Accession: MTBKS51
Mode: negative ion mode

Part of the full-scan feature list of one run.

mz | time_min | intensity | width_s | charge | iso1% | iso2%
210.946 | 8.44 | 4.1e0 | 5 | - | - | -
135.900 | 8.45 | 9.1e0 | 5 | - | - | -
163.836 | 8.46 | 6.1e0 | 4 | - | - | -
151.882 | 8.46 | 5.1e0 | 5 | - | - | -
243.857 | 8.46 | 3.0e0 | 3 | - | - | -
178.870 | 8.46 | 5.1e0 | 3 | - | - | -
127.868 | 8.47 | 1.7e1 | 5 | - | - | -
101.944 | 8.48 | 6.4e0 | 6 | - | - | -
225.893 | 8.48 | 5.1e0 | 3 | - | - | -
112.981 | 8.49 | 7.3e0 | 5 | - | - | -
134.984 | 8.50 | 1.1e1 | 17 | - | - | -
125.926 | 8.51 | 1.6e1 | 6 | - | - | -
157.860 | 8.51 | 7.3e0 | 3 | - | - | -
153.865 | 8.51 | 5.1e0 | 5 | - | - | -
190.864 | 8.51 | 4.1e0 | 5 | - | - | -
1611.495 | 8.52 | 2.0e0 | 5 | - | - | -
161.867 | 8.53 | 1.0e1 | 5 | - | - | -
101.941 | 8.53 | 8.1e0 | 4 | - | - | -
427.080 | 8.53 | 2.0e0 | 5 | - | - | -
134.893 | 8.54 | 1.9e1 | 4 | - | - | -
197.804 | 8.54 | 1.5e1 | 5 | - | - | -
1205.291 | 8.54 | 2.0e0 | 5 | - | - | -
189.859 | 8.55 | 5.1e0 | 6 | - | - | -
260.868 | 8.55 | 3.0e0 | 5 | - | - | -
128.892 | 8.55 | 3.0e0 | 5 | - | - | -
176.837 | 8.55 | 2.0e0 | 4 | - | - | -
127.869 | 8.56 | 2.1e1 | 3 | - | - | -
186.872 | 8.56 | 3.0e0 | 6 | - | - | -
178.978 | 8.57 | 1.1e1 | 5 | - | - | -
114.931 | 8.57 | 9.1e0 | 4 | - | - | -
118.988 | 8.57 | 6.1e0 | 3 | - | - | -
170.827 | 8.57 | 9.4e0 | 5 | - | - | -
207.830 | 8.57 | 7.1e0 | 4 | - | - | -
547.663 | 8.57 | 2.0e0 | 3 | - | - | -
334.783 | 8.58 | 4.1e0 | 3 | - | - | -
162.980 | 8.59 | 1.5e1 | 3 | - | - | -
147.891 | 8.59 | 7.1e0 | 3 | - | - | -
126.929 | 8.59 | 4.1e0 | 5 | - | - | -
152.890 | 8.60 | 6.6e0 | 3 | - | - | -
1036.236 | 8.60 | 2.0e0 | 3 | - | - | -
117.926 | 8.62 | 2.4e1 | 8 | - | - | -
214.858 | 8.62 | 4.1e0 | 6 | - | - | -
137.896 | 8.62 | 3.0e0 | 4 | - | - | -
243.785 | 8.63 | 2.0e0 | 4 | - | - | -
126.929 | 8.63 | 4.1e0 | 5 | - | - | -
125.872 | 8.64 | 3.9e1 | 8 | - | - | -
206.972 | 8.64 | 1.4e1 | 4 | - | - | -
118.927 | 8.64 | 7.5e0 | 4 | - | - | -
114.932 | 8.64 | 7.1e0 | 5 | - | - | -
106.986 | 8.64 | 3.0e0 | 4 | - | - | -
279.805 | 8.64 | 2.0e0 | 4 | - | - | -
147.884 | 8.65 | 6.1e0 | 4 | - | - | -
123.903 | 8.66 | 8.1e0 | 4 | - | - | -
186.882 | 8.66 | 6.1e0 | 3 | - | - | -
127.941 | 8.66 | 4.1e0 | 4 | - | - | -
1659.934 | 8.66 | 2.0e0 | 5 | - | - | -
145.928 | 8.67 | 1.2e1 | 9 | - | - | -
172.878 | 8.67 | 7.7e0 | 5 | - | - | -
141.861 | 8.67 | 7.1e0 | 5 | - | - | -
115.920 | 8.68 | 3.5e1 | 7 | - | - | -
182.894 | 8.68 | 2.0e0 | 4 | - | - | -
101.937 | 8.68 | 1.0e1 | 4 | - | - | -
100.929 | 8.69 | 2.0e1 | 6 | - | - | -
164.834 | 8.69 | 5.1e0 | 4 | - | - | -
125.928 | 8.70 | 1.2e1 | 5 | - | - | -
135.901 | 8.70 | 1.0e1 | 4 | - | - | -
141.865 | 8.70 | 8.1e0 | 6 | - | - | -
129.878 | 8.70 | 6.1e0 | 4 | - | - | -
143.985 | 8.70 | 5.1e0 | 4 | - | - | -
318.982 | 8.70 | 3.0e0 | 6 | - | - | -
577.107 | 8.71 | 6.1e0 | 4 | - | - | -
129.935 | 8.72 | 4.1e0 | 9 | - | - | -
182.894 | 8.72 | 2.0e0 | 4 | - | - | -
162.984 | 8.73 | 1.2e1 | 4 | - | - | -
168.834 | 8.73 | 8.1e0 | 4 | - | - | -
425.086 | 8.73 | 4.1e0 | 3 | - | - | -
146.936 | 8.74 | 1.6e1 | 20 | - | - | -
144.915 | 8.74 | 1.3e1 | 5 | - | - | -
405.259 | 8.74 | 1.0e1 | 7 | - | - | -
143.860 | 8.74 | 7.1e0 | 4 | - | - | -
209.839 | 8.74 | 5.1e0 | 5 | - | - | -
205.840 | 8.74 | 8.1e0 | 4 | - | - | -
157.860 | 8.74 | 7.9e0 | 6 | - | - | -
165.911 | 8.74 | 5.1e0 | 4 | - | - | -
127.865 | 8.76 | 2.5e1 | 5 | - | - | -
174.875 | 8.77 | 1.1e1 | 3 | - | - | -
178.981 | 8.78 | 9.1e0 | 6 | - | - | -
126.883 | 8.78 | 8.1e0 | 3 | - | - | -
168.838 | 8.78 | 5.9e0 | 3 | - | - | -
429.771 | 8.78 | 3.0e0 | 4 | - | - | -
135.895 | 8.79 | 8.1e0 | 3 | - | - | -
115.918 | 8.79 | 3.3e1 | 7 | - | - | -
531.125 | 8.79 | 3.0e0 | 4 | - | - | -
162.834 | 8.80 | 1.8e1 | 4 | - | - | -
132.892 | 8.80 | 2.0e0 | 4 | - | - | -
208.833 | 8.81 | 3.0e0 | 3 | - | - | -
181.897 | 8.82 | 4.1e0 | 2 | - | - | -
134.985 | 8.83 | 1.3e1 | 8 | - | - | -
144.921 | 8.83 | 1.2e1 | 5 | - | - | -
110.937 | 8.83 | 5.1e0 | 3 | - | - | -
103.918 | 8.84 | 1.5e1 | 6 | - | - | -
123.894 | 8.84 | 1.1e1 | 3 | - | - | -
167.885 | 8.84 | 2.0e0 | 5 | - | - | -
160.844 | 8.85 | 1.7e1 | 3 | - | - | -
114.933 | 8.85 | 1.2e1 | 3 | - | - | -
119.915 | 8.85 | 4.7e0 | 5 | - | - | -
113.919 | 8.85 | 2.0e0 | 3 | - | - | -
145.925 | 8.85 | 1.4e1 | 5 | - | - | -
159.863 | 8.85 | 1.2e1 | 5 | - | - | -
156.886 | 8.85 | 3.0e0 | 5 | - | - | -
146.889 | 8.86 | 3.0e0 | 3 | - | - | -
118.987 | 8.87 | 7.0e0 | 8 | - | - | -
177.914 | 8.87 | 2.0e0 | 3 | - | - | -
115.921 | 8.88 | 3.9e1 | 5 | - | - | -
127.868 | 8.88 | 1.8e1 | 4 | - | - | -
102.947 | 8.89 | 3.0e1 | 24 | - | - | -
161.869 | 8.90 | 1.2e1 | 2 | - | - | -
136.891 | 8.90 | 9.1e0 | 5 | - | - | -
158.894 | 8.90 | 3.0e0 | 4 | - | - | -
141.867 | 8.91 | 7.0e0 | 6 | - | - | -
577.097 | 8.91 | 4.0e0 | 4 | - | - | -
117.927 | 8.93 | 2.8e1 | 28 | - | - | -
100.930 | 8.94 | 2.9e1 | 16 | - | - | -
405.260 | 8.94 | 1.0e1 | 4 | - | - | -
190.926 | 8.94 | 5.1e0 | 4 | - | - | -
143.988 | 8.94 | 4.1e0 | 5 | - | - | -
115.921 | 8.95 | 3.4e1 | 4 | - | - | -
557.015 | 8.95 | 1.0e1 | 5 | - | - | -
170.831 | 8.95 | 9.1e0 | 6 | - | - | -
510.026 | 8.96 | 3.0e1 | 5 | - | - | -
520.049 | 8.96 | 2.8e1 | 9 | - | - | -
871.270 | 8.96 | 1.0e1 | 2 | - | - | -
647.006 | 8.97 | 2.7e1 | 5 | - | - | -
103.918 | 8.97 | 1.2e1 | 4 | - | - | -
521.087 | 8.97 | 1.1e1 | 4 | - | - | -
112.985 | 8.98 | 1.0e1 | 3 | - | - | -
528.083 | 8.99 | 2.4e1 | 6 | - | - | -
585.000 | 8.99 | 1.5e1 | 6 | - | - | -
631.006 | 8.99 | 1.1e1 | 4 | - | - | -
114.933 | 8.99 | 8.4e0 | 7 | - | - | -
123.901 | 8.99 | 8.1e0 | 4 | - | - | -
134.983 | 9.00 | 1.0e1 | 4 | - | - | -
101.943 | 9.00 | 9.1e0 | 8 | - | - | -
675.965 | 9.02 | 7.1e0 | 3 | - | - | -
174.831 | 9.02 | 5.1e0 | 3 | - | - | -
174.873 | 9.03 | 9.3e0 | 5 | - | - | -
679.984 | 9.03 | 8.1e0 | 5 | - | - | -
153.872 | 9.03 | 5.1e0 | 4 | - | - | -
183.012 | 9.04 | 1.9e1 | 3 | - | - | -
144.920 | 9.04 | 1.5e1 | 3 | - | - | -
134.888 | 9.05 | 1.6e1 | 5 | - | - | -
206.970 | 9.05 | 1.6e1 | 13 | - | - | -
679.009 | 9.05 | 4.1e0 | 4 | - | - | -
127.871 | 9.06 | 2.2e1 | 17 | - | - | -
529.095 | 9.07 | 8.1e0 | 5 | - | - | -
378.770 | 9.07 | 7.1e0 | 4 | - | - | -
580.048 | 9.07 | 8.1e0 | 11 | - | - | -
584.970 | 9.07 | 7.1e0 | 5 | - | - | -
648.016 | 9.08 | 1.3e1 | 5 | - | - | -
125.929 | 9.08 | 1.1e1 | 3 | - | - | -
157.864 | 9.08 | 1.0e1 | 4 | - | - | -
486.097 | 9.08 | 7.1e0 | 6 | - | - | -
521.044 | 9.08 | 5.5e0 | 7 | - | - | -
102.950 | 9.10 | 2.8e1 | 6 | - | - | -
237.109 | 9.10 | 2.2e1 | 5 | - | - | -
511.094 | 9.10 | 2.0e1 | 5 | - | - | -
135.904 | 9.11 | 7.7e0 | 5 | - | - | -
294.178 | 9.12 | 1.2e1 | 5 | - | - | -
114.934 | 9.12 | 1.1e1 | 8 | - | - | -
146.940 | 9.12 | 1.0e1 | 4 | - | - | -
178.976 | 9.12 | 1.2e1 | 6 | - | - | -
676.009 | 9.12 | 1.0e1 | 6 | - | - | -
136.895 | 9.12 | 9.1e0 | 9 | - | - | -
824.228 | 9.12 | 9.1e0 | 2 | - | - | -
220.137 | 9.12 | 3.0e0 | 5 | - | - | -
510.020 | 9.13 | 1.8e1 | 3 | - | - | -
137.006 | 9.15 | 3.4e1 | 13 | - | - | -
145.929 | 9.15 | 1.3e1 | 8 | - | - | -
368.967 | 9.15 | 1.3e1 | 6 | - | - | -
183.013 | 9.15 | 1.2e1 | 9 | - | - | -
134.986 | 9.15 | 1.1e1 | 6 | - | - | -
151.877 | 9.15 | 5.1e0 | 4 | - | - | -
438.101 | 9.16 | 1.4e1 | 7 | - | - | -
144.918 | 9.17 | 1.3e1 | 3 | - | - | -
630.002 | 9.17 | 9.1e0 | 3 | - | - | -
161.864 | 9.18 | 1.0e1 | 4 | - | - | -
438.088 | 9.18 | 9.1e0 | 4 | - | - | -
215.866 | 9.18 | 8.1e0 | 4 | - | - | -
206.827 | 9.18 | 3.0e0 | 4 | - | - | -
134.894 | 9.18 | 1.7e1 | 4 | - | - | -
190.924 | 9.18 | 1.0e1 | 4 | - | - | -
159.869 | 9.19 | 9.8e0 | 6 | - | - | -
207.839 | 9.20 | 1.2e1 | 5 | - | - | -
122.892 | 9.20 | 7.0e0 | 5 | - | - | -
646.994 | 9.21 | 1.5e1 | 6 | - | - | -
160.839 | 9.21 | 1.3e1 | 9 | - | - | -
164.833 | 9.22 | 1.0e1 | 3 | - | - | -
141.868 | 9.22 | 9.1e0 | 5 | - | - | -
112.982 | 9.22 | 6.1e0 | 5 | - | - | -
502.092 | 9.23 | 9.1e0 | 5 | - | - | -
